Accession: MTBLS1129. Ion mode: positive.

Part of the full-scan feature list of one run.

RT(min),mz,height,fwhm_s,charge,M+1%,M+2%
5.91,303.647,1.3e4,3,2,35,-
5.91,590.321,1.2e4,2,1,29,-
5.91,271.660,1.1e4,3,2,47,-
5.91,319.194,8.8e3,3,-,-,-
5.91,540.239,7.3e3,3,1,24,-
5.91,524.274,6.7e3,3,1,28,-
5.91,270.625,6.7e3,3,-,-,-
5.91,313.635,5.4e3,3,2,45,-
5.91,588.314,4.3e3,3,1,47,-
5.91,321.623,1.5e4,3,2,31,-
5.91,184.072,1.3e4,2,-,-,-
5.91,240.099,9.1e3,3,-,-,-
5.91,621.283,8.9e3,3,1,29,-
5.91,558.296,5.7e3,3,1,30,-
5.91,391.245,5.6e3,3,1,20,-
5.91,627.296,4.5e3,3,-,-,-
5.91,539.313,4.4e3,2,2,68,-
5.91,330.121,3.7e3,3,-,-,-
5.91,483.247,3.6e3,3,-,-,-
5.92,628.293,9.8e3,3,1,31,-
5.92,343.193,3.9e3,3,-,-,-
5.93,333.622,5.1e3,3,2,36,-
5.93,283.657,4.0e3,3,2,48,-
5.95,296.295,4.9e3,3,1,23,-
5.95,579.290,3.8e3,3,-,-,-
5.95,635.248,3.4e3,3,1,37,-
5.96,608.228,8.9e3,4,1,25,-
5.96,482.324,1.2e4,3,1,22,-
5.96,592.262,7.5e3,3,1,37,-
5.96,323.591,5.2e3,3,2,37,-
5.96,552.273,3.6e3,3,1,29,-
5.97,521.196,2.0e4,3,-,-,-
5.97,659.250,2.0e4,3,1,25,6
5.97,643.282,1.6e4,3,1,31,-
5.97,330.128,9.4e3,4,2,31,-
5.97,301.598,6.1e3,3,2,31,-
5.97,621.296,5.4e3,3,1,29,-
5.97,349.102,4.4e3,3,2,29,-
5.97,274.636,3.6e3,2,2,46,-
5.97,564.241,1.8e4,3,1,23,-
5.97,282.625,1.6e4,3,2,29,-
5.97,526.525,9.7e3,2,-,-,-
5.97,385.275,9.5e3,3,-,-,-
5.97,508.282,7.3e3,3,1,33,-
5.97,354.281,4.4e3,14,-,-,-
5.97,442.352,3.0e3,4,1,23,-
5.98,522.280,5.5e3,1,1,27,-
5.98,311.593,3.4e3,4,2,29,-
5.98,371.265,3.4e3,20,1,23,-
5.98,292.618,5.0e3,3,2,33,-
5.99,652.292,8.5e3,3,1,37,-
5.99,584.231,8.1e3,3,-,-,-
5.99,568.582,5.8e3,2,-,-,-
5.99,345.623,5.1e3,3,2,54,-
5.99,295.658,4.5e3,3,2,49,-
5.99,302.214,7.6e3,3,-,-,-
6.00,524.274,2.3e4,2,1,23,-
6.00,497.197,2.3e4,3,1,19,-
6.00,540.239,1.9e4,3,-,-,-
6.00,270.622,1.7e4,2,2,28,-
6.00,398.325,1.3e4,4,1,25,-
6.00,473.197,1.0e4,3,1,19,-
6.00,502.522,9.3e3,2,-,-,-
6.00,500.272,9.1e3,3,-,-,-
6.00,484.281,8.8e3,3,1,27,-
6.00,258.623,8.7e3,2,-,-,-
6.00,516.242,7.8e3,3,1,20,-
6.00,460.279,5.2e3,3,1,26,-
6.00,262.633,4.0e3,3,2,43,-
6.00,455.186,3.3e3,4,-,-,-
6.00,481.224,3.1e3,3,-,-,-
6.01,289.599,3.1e3,3,2,33,-
6.01,316.055,1.1e4,2,-,-,-
6.02,319.195,5.1e3,3,-,-,-
6.02,530.792,4.7e3,3,-,-,-
6.02,258.130,3.4e3,11,-,-,-
6.02,539.312,2.3e4,2,2,53,-
6.02,628.293,2.2e4,3,1,32,6
6.02,558.294,2.0e4,2,1,23,8
6.02,621.283,1.8e4,3,1,24,-
6.02,483.248,1.7e4,3,-,-,-
6.02,551.312,1.7e4,2,2,60,-
6.02,627.297,1.1e4,3,-,-,-
6.02,542.560,1.0e4,2,-,-,-
6.02,313.635,9.2e3,3,2,48,-
6.02,588.314,8.6e3,3,1,36,-
6.02,330.120,8.3e3,3,-,-,-
6.02,582.295,7.9e3,3,-,-,-
6.02,283.657,7.7e3,3,2,42,-
6.02,507.247,5.8e3,3,-,-,-
6.02,563.314,5.8e3,2,2,56,-
6.02,645.281,5.6e3,3,1,27,-
6.02,240.099,4.5e3,3,-,-,-
6.02,651.297,3.9e3,2,-,-,-
6.02,177.956,3.9e3,6,-,-,-
6.02,281.645,3.9e3,3,2,39,-
6.02,338.109,3.8e3,3,2,30,-
6.02,642.248,3.6e3,4,-,-,-
6.02,343.192,3.2e3,4,-,-,-
6.02,531.323,3.1e3,2,2,79,-
6.02,612.314,3.0e3,3,1,43,-
6.03,271.660,2.1e4,3,2,42,-
6.03,333.623,9.4e3,3,2,38,-
6.03,371.362,8.5e3,4,1,21,-
6.03,459.355,5.6e3,3,-,-,-
6.03,626.274,3.6e3,3,-,-,-
6.03,550.302,3.5e3,2,2,58,-
6.03,325.634,3.2e3,4,2,51,-
6.03,330.613,4.1e3,2,-,-,-
6.04,457.401,2.2e4,3,1,24,-
6.04,325.322,6.1e3,4,1,25,-
6.04,458.399,5.4e3,4,-,-,-
6.04,327.078,4.7e3,3,1,22,-
6.04,528.307,4.0e3,3,1,27,-
6.04,496.337,3.0e3,3,1,29,-
6.06,313.235,2.9e3,11,-,-,-
6.07,217.104,3.3e3,4,-,-,-
6.08,530.288,1.1e4,5,1,25,-
6.08,289.153,3.9e3,3,-,-,-
6.08,261.110,3.1e3,9,-,-,-
6.09,272.936,7.8e3,3,-,-,-
6.09,472.340,6.7e3,3,1,31,-
6.09,506.286,5.6e3,4,1,23,-
6.10,272.933,8.5e3,17,-,-,-
6.10,654.293,5.6e3,4,1,32,-
6.10,638.325,4.6e3,4,-,-,-
6.10,257.975,3.4e3,2,-,-,-
6.10,570.280,3.3e3,2,1,26,-
6.10,327.650,1.1e4,3,2,36,-
6.11,363.289,4.9e3,5,1,22,-
6.12,282.903,4.6e3,73,-,-,-
6.12,285.221,3.7e3,5,1,21,-
6.12,257.979,3.4e3,4,-,-,-
6.13,330.336,8.7e3,3,1,23,-
6.13,235.169,8.2e3,3,-,-,-
6.13,259.203,3.7e3,3,-,-,-
6.13,508.339,3.1e3,3,-,-,-
6.14,528.307,1.4e4,3,1,26,-
6.14,343.224,7.8e3,5,-,-,-
6.14,475.409,4.2e3,4,1,29,-
6.14,504.308,3.9e3,3,1,27,-
6.14,572.297,3.9e3,3,1,29,-
6.14,303.231,1.8e4,5,1,19,-
6.14,184.002,1.0e4,22,-,-,-
6.15,313.273,1.1e4,3,1,21,-
6.15,454.291,1.6e4,3,1,19,-
6.16,570.353,2.1e4,3,1,28,-
6.16,292.654,1.0e4,3,2,26,-
6.16,568.337,5.3e3,3,-,-,-
6.16,304.655,5.2e3,3,2,46,-
6.16,319.225,5.0e3,4,-,-,-
6.17,580.292,1.0e4,3,1,27,-
6.17,309.624,4.8e3,3,2,33,-
6.17,317.180,3.3e3,4,-,-,-
6.17,257.975,3.1e3,2,-,-,-
6.17,597.282,3.1e3,3,1,30,-
6.18,518.321,1.9e4,3,1,22,-
6.18,337.274,9.2e3,3,1,23,-
6.18,335.190,4.1e3,4,-,-,-
6.18,301.075,4.0e3,61,1,24,-
6.18,547.234,3.9e3,3,1,27,-
6.20,370.354,2.1e4,84,-,-,-
6.21,475.212,7.2e3,4,1,23,-
6.21,259.631,1.1e4,5,2,29,-
6.21,502.288,1.0e4,4,1,23,-
6.21,217.104,4.0e3,12,-,-,-
6.22,518.256,8.8e3,3,1,22,-
6.23,257.979,3.5e3,3,-,-,-
6.23,125.087,3.3e3,10,-,-,-
6.24,239.966,9.1e3,8,-,-,-
6.24,548.297,4.3e3,2,1,26,-
6.24,229.139,3.7e3,17,-,-,-
6.25,504.308,1.0e4,3,1,24,-
6.25,796.542,1.2e4,3,1,40,10
6.25,642.361,1.1e4,8,1,28,7
6.26,340.657,3.3e3,4,-,-,-
6.26,332.331,5.9e3,3,1,23,-
6.26,630.306,4.8e3,3,1,35,-
6.26,414.338,3.8e3,3,1,36,-
6.26,334.631,3.1e3,3,2,40,-
6.27,292.654,2.0e4,3,2,31,-
6.27,757.469,9.8e3,3,-,-,-
6.27,568.337,9.8e3,3,1,27,-
6.28,316.231,1.1e4,4,-,-,-
6.28,329.209,7.0e3,3,-,-,-
6.28,297.261,4.0e3,3,-,-,-
6.28,691.462,3.8e3,3,-,-,-
6.28,530.323,2.0e4,4,1,23,-
6.28,336.309,1.1e4,3,-,-,-
6.28,151.096,8.0e3,3,-,-,-
6.28,255.631,7.4e3,3,-,-,-
6.28,389.304,5.5e3,5,-,-,-
6.28,375.204,4.1e3,4,-,-,-
6.28,539.267,3.8e3,1,-,-,-
6.28,555.235,3.7e3,2,-,-,-
6.28,352.304,3.4e3,3,1,24,-
6.29,454.509,2.1e4,2,-,-,-
6.29,449.197,1.6e4,3,1,19,8
6.29,538.243,8.9e3,2,-,-,-
6.29,380.336,4.1e3,3,-,-,-
